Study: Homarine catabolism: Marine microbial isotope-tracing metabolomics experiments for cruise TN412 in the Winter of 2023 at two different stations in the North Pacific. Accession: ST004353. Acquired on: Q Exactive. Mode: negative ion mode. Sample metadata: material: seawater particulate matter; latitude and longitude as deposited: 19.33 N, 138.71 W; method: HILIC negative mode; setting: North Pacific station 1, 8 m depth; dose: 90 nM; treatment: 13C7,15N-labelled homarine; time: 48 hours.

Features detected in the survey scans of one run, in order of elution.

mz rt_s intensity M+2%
164.046 1379 6.7e4 -
123.019 1379 6.4e4 -
144.056 1379 6.2e4 -
129.030 1379 5.5e4 -
146.072 1379 5.4e4 -
120.019 1379 5.1e4 -
135.030 1379 5.1e4 -
186.078 1379 4.9e4 -
173.046 1379 4.7e4 -
61.005 1379 4.2e4 -
124.039 1379 3.8e4 -
94.004 1379 3.7e4 -
137.046 1379 3.7e4 -
143.071 1379 3.6e4 -
100.039 1379 3.5e4 -
172.062 1379 3.5e4 -
211.278 1379 3.4e4 -
112.039 1379 3.3e4 -
155.046 1379 2.9e4 -
190.073 1379 2.8e4 -
100.985 1380 2.4e5 -
144.975 1380 6.3e4 -
110.024 1380 4.8e4 -
160.964 1380 4.6e4 -
111.936 1380 4.4e4 -
283.629 1380 4.3e4 -
104.024 1380 3.3e4 -
140.965 1381 5.7e4 -
190.918 1381 3.9e4 -
194.952 1381 8.9e4 -
172.970 1383 1.3e5 -
117.018 1383 3.5e4 -
134.985 1384 8.8e4 -
228.940 1384 4.0e4 -
160.909 1384 3.6e4 -
212.876 1384 3.5e4 -
268.933 1384 3.4e4 -
158.908 1384 3.2e4 -
93.017 1384 3.1e4 -
154.971 1385 1.5e5 -
148.961 1386 5.2e4 -
133.032 1386 2.7e4 -
190.943 1387 7.6e4 -
208.953 1387 4.3e4 -
226.931 1387 2.7e4 -
112.998 1387 2.1e4 -
120.019 1388 5.8e4 -
300.905 1388 5.1e4 -
152.046 1389 7.1e4 -
126.030 1389 4.5e4 -
95.979 1389 3.5e4 -
322.862 1389 3.5e4 -
134.035 1390 2.0e5 -
105.045 1390 1.9e5 -
107.024 1390 1.9e5 -
92.049 1390 1.3e5 -
108.019 1390 1.3e5 -
121.040 1390 1.3e5 -
124.051 1390 1.2e5 -
66.009 1390 1.2e5 -
61.027 1390 8.0e4 -
138.066 1390 7.5e4 -
139.050 1390 5.6e4 -
61.006 1390 4.8e4 -
201.078 1390 4.0e4 -
151.062 1390 3.8e4 -
246.930 1390 3.1e4 -
160.051 1391 8.3e4 -
176.046 1391 4.1e4 -
268.921 1391 3.9e4 -
214.081 1392 1.5e5 -
199.170 1392 5.1e4 -
98.966 1392 3.7e4 -
80.011 1392 3.6e4 -
222.915 1395 1.6e5 -
256.891 1395 5.1e4 -
74.993 1396 1.1e5 -
141.001 1396 1.0e5 -
152.983 1396 5.0e4 -
116.958 1396 3.0e4 -
168.960 1397 1.6e5 -
94.963 1397 2.8e4 -
143.071 1399 4.8e4 -
124.086 1399 2.0e4 -
61.027 1400 6.5e4 -
88.039 1400 2.9e4 -
93.000 1400 2.5e4 -
164.939 1401 3.3e4 -
158.016 1401 2.4e4 -
107.024 1403 2.0e5 -
211.278 1403 3.4e4 -
124.040 1403 3.3e4 -
234.933 1404 3.1e4 -
254.932 1406 4.0e4 -
238.891 1407 3.3e4 -
95.979 1409 3.3e4 -
214.081 1411 1.4e5 -
151.039 1411 4.7e4 -
75.008 1413 2.4e5 -
61.027 1413 8.1e4 -
196.935 1413 5.4e4 -
186.078 1413 4.6e4 -
237.124 1414 3.8e4 -
61.004 1415 6.9e4 -
194.964 1416 7.6e4 -
228.070 1416 3.9e4 -
91.039 1416 3.5e4 -
234.945 1417 3.9e4 -
95.979 1417 3.9e4 -
78.958 1418 7.3e4 -
160.964 1418 3.9e4 -
108.044 1418 3.2e4 -
99.019 1419 2.5e5 -
61.017 1419 1.4e5 -
128.046 1419 3.7e4 -
135.067 1419 3.6e4 -
262.908 1420 1.1e5 -
199.062 1420 3.6e4 -
61.001 1421 2.5e5 -
140.046 1421 2.3e5 -
146.024 1421 4.1e4 -
198.078 1421 3.5e4 -
96.969 1422 1.7e5 -
214.080 1423 1.5e5 -
216.089 1423 4.9e4 -
112.998 1423 4.0e4 -
180.958 1424 5.4e4 -
158.046 1424 3.2e4 -
169.061 1424 3.2e4 -
191.093 1424 3.2e4 -
211.278 1424 3.2e4 -
61.005 1426 6.7e4 -
212.131 1426 4.4e4 -
246.930 1426 4.2e4 -
88.039 1426 3.3e4 -
196.073 1428 3.0e4 -
114.933 1430 5.1e4 -
124.086 1430 3.0e4 -
109.941 1430 3.8e4 -
328.880 1431 9.9e4 -
220.084 1431 4.2e4 -
99.925 1432 5.5e4 -
394.851 1434 1.0e5 -
438.866 1434 8.2e4 -
332.901 1434 7.1e4 -
500.816 1434 7.0e4 -
311.892 1435 1.3e5 -
146.024 1435 4.8e4 -
116.079 1435 2.9e4 -
116.034 1436 1.2e5 -
96.056 1436 9.4e4 -
434.844 1436 9.1e4 -
209.068 1436 7.4e4 -
192.077 1436 6.5e4 -
207.052 1436 4.7e4 -
151.039 1436 4.5e4 -
306.922 1436 4.4e4 -
136.014 1437 7.9e4 -
172.062 1437 5.8e4 -
119.035 1437 4.2e4 -
449.844 1437 4.2e4 -
99.008 1437 3.9e4 -
124.087 1437 3.1e4 -
206.057 1437 2.9e4 -
104.024 1438 1.2e5 -
291.895 1438 1.2e5 -
80.916 1438 8.8e4 -
450.842 1438 8.0e4 -
117.019 1438 5.9e4 -
173.083 1438 5.3e4 -
164.082 1438 5.2e4 -
115.029 1438 4.5e4 -
120.027 1438 4.0e4 -
125.071 1438 3.7e4 -
181.061 1438 3.6e4 -
107.043 1439 2.3e5 -
100.003 1439 2.2e5 -
187.062 1439 1.9e5 -
189.078 1439 1.8e5 -
193.073 1439 1.7e5 -
135.019 1439 1.5e5 -
171.067 1439 1.2e5 -
417.856 1439 1.1e5 -
143.045 1439 1.0e5 -
122.024 1439 8.8e4 -
78.918 1439 8.1e4 -
88.003 1439 7.0e4 -
180.077 1439 6.9e4 -
336.889 1439 6.5e4 -
153.066 1439 6.5e4 -
160.062 1439 6.0e4 -
503.824 1439 5.4e4 -
171.040 1439 5.0e4 -
119.060 1439 5.0e4 -
366.885 1439 4.9e4 -
419.867 1439 4.8e4 -
117.045 1439 4.1e4 -
164.057 1439 3.9e4 -
344.878 1440 1.1e5 -
149.054 1440 7.6e4 -
181.073 1440 6.9e4 -
83.000 1440 5.5e4 -
219.088 1440 5.0e4 -
144.029 1440 4.6e4 -
144.020 1440 3.4e4 -
112.998 1440 3.3e4 -
87.019 1441 1.4e5 -
85.040 1441 1.1e5 -
364.874 1441 1.1e5 -
134.071 1441 8.3e4 -
538.821 1441 7.8e4 -
189.041 1441 7.7e4 -
399.870 1441 6.3e4 -
135.067 1441 5.9e4 -
333.899 1441 5.8e4 -
135.038 1441 5.5e4 -
179.057 1442 2.0e5 -
214.080 1442 1.5e5 -
452.853 1442 8.0e4 -
386.881 1442 7.3e4 -
523.821 1442 6.5e4 -
485.840 1442 5.6e4 -
83.032 1442 4.8e4 -
644.787 1442 4.8e4 -
176.082 1442 3.5e4 -
84.019 1443 2.5e5 -
207.088 1443 6.0e4 -
141.066 1443 5.9e4 -
61.009 1443 4.2e4 -
161.082 1443 4.0e4 -
206.068 1443 3.2e4 -
92.049 1443 1.7e5 -
505.835 1443 7.4e4 -
199.170 1443 5.1e4 -
139.062 1443 4.6e4 -
98.043 1443 4.4e4 -
397.860 1444 1.1e5 -
368.384 1444 6.3e4 -
576.803 1444 6.2e4 -
61.004 1445 7.6e4 -
88.039 1445 5.0e4 -
76.969 1445 3.3e4 -
177.078 1447 1.3e5 -
67.029 1448 2.2e5 -
115.014 1448 1.8e5 -
84.027 1448 1.7e5 -
79.029 1448 1.5e5 -
147.067 1448 1.5e5 -
137.046 1448 1.3e5 -
123.030 1448 1.1e5 -
139.014 1448 1.0e5 -
218.068 1448 9.8e4 -
186.078 1448 7.5e4 -
99.027 1448 7.1e4 -
169.061 1448 6.8e4 -
96.027 1448 6.6e4 -
192.041 1448 5.9e4 -
185.046 1448 4.3e4 -
221.068 1450 9.2e4 -
167.046 1450 9.1e4 -
94.040 1450 8.7e4 -
144.056 1450 7.3e4 -
166.025 1450 5.5e4 -
112.039 1452 1.9e5 -
214.081 1452 1.5e5 -
190.062 1452 1.0e5 -
180.041 1453 1.5e5 -
177.041 1453 1.4e5 -
115.050 1453 1.3e5 -
96.019 1453 1.2e5 -
85.028 1453 1.2e5 -
156.041 1453 1.0e5 -
174.067 1453 9.5e4 -
112.984 1453 7.8e4 -
176.046 1454 1.8e5 -
151.050 1454 1.7e5 -
135.055 1454 1.4e5 -
129.055 1454 1.1e5 -
200.957 1455 1.7e5 -
168.961 1455 1.1e5 -
92.032 1456 1.2e5 -
201.078 1456 9.3e4 -
173.046 1457 1.6e5 -
154.061 1458 2.0e5 -
266.929 1458 1.7e5 -
202.073 1458 1.2e5 -
141.030 1459 2.3e5 -
97.003 1459 1.7e5 -
185.971 1459 1.6e5 -
205.073 1459 1.5e5 -
141.001 1459 1.1e5 -
61.027 1459 1.7e5 -
155.045 1460 1.4e5 -
124.971 1463 2.4e5 -
69.016 1463 1.4e5 -
101.023 1464 1.7e5 -
124.045 1465 1.6e5 -
146.979 1466 2.5e5 -
187.062 1466 2.0e5 -
149.035 1466 1.7e5 -
133.051 1467 2.3e5 -
226.931 1468 2.4e5 -
214.080 1468 1.8e5 -
87.008 1469 2.4e5 -
139.993 1476 2.3e5 -
237.932 1476 1.9e5 -
205.073 1479 2.3e5 -
314.918 1479 2.2e5 -
761.255 1480 2.5e5 -
717.291 1481 2.5e5 -
61.115 1483 2.4e5 -
878.210 1483 2.3e5 -
574.820 1485 2.5e5 -
159.031 1486 1.7e5 -
73.028 1487 2.5e5 -
83.000 1487 2.0e5 -
146.979 1488 2.6e5 -
116.034 1488 2.1e5 -
126.038 1488 1.3e5 -
92.013 1489 2.4e5 -
237.932 1489 2.2e5 -
134.071 1489 1.7e5 -
201.078 1489 1.7e5 -
174.067 1489 1.6e5 -
158.035 1490 2.2e5 -
190.062 1490 2.0e5 -
142.040 1490 1.5e5 -
185.971 1490 1.4e5 -
151.062 1491 2.4e5 -
87.008 1491 2.4e5 -
132.019 1491 2.2e5 -
167.046 1491 2.1e5 -
112.051 1492 2.6e5 -
128.034 1492 2.5e5 -
144.056 1492 2.4e5 -
124.014 1492 2.3e5 -
154.025 1492 2.2e5 -
190.073 1492 1.9e5 -
146.072 1492 1.8e5 -
217.073 1492 1.4e5 -
180.077 1493 2.5e5 -
139.014 1493 2.1e5 -
188.057 1493 1.9e5 -
94.040 1493 1.7e5 -
181.072 1493 1.7e5 -
206.057 1493 1.6e5 -
91.021 1495 2.0e5 -
266.929 1495 1.1e5 -
61.027 1495 1.1e5 -
156.041 1496 1.8e5 -
165.077 1496 9.5e4 -
92.032 1496 1.8e5 -
209.068 1496 1.6e5 -
90.970 1496 1.4e5 -
99.027 1496 1.4e5 -
141.066 1496 1.3e5 -
99.055 1496 1.1e5 -
88.039 1496 1.1e5 -
138.019 1497 1.2e5 -
255.233 1498 2.4e5 -
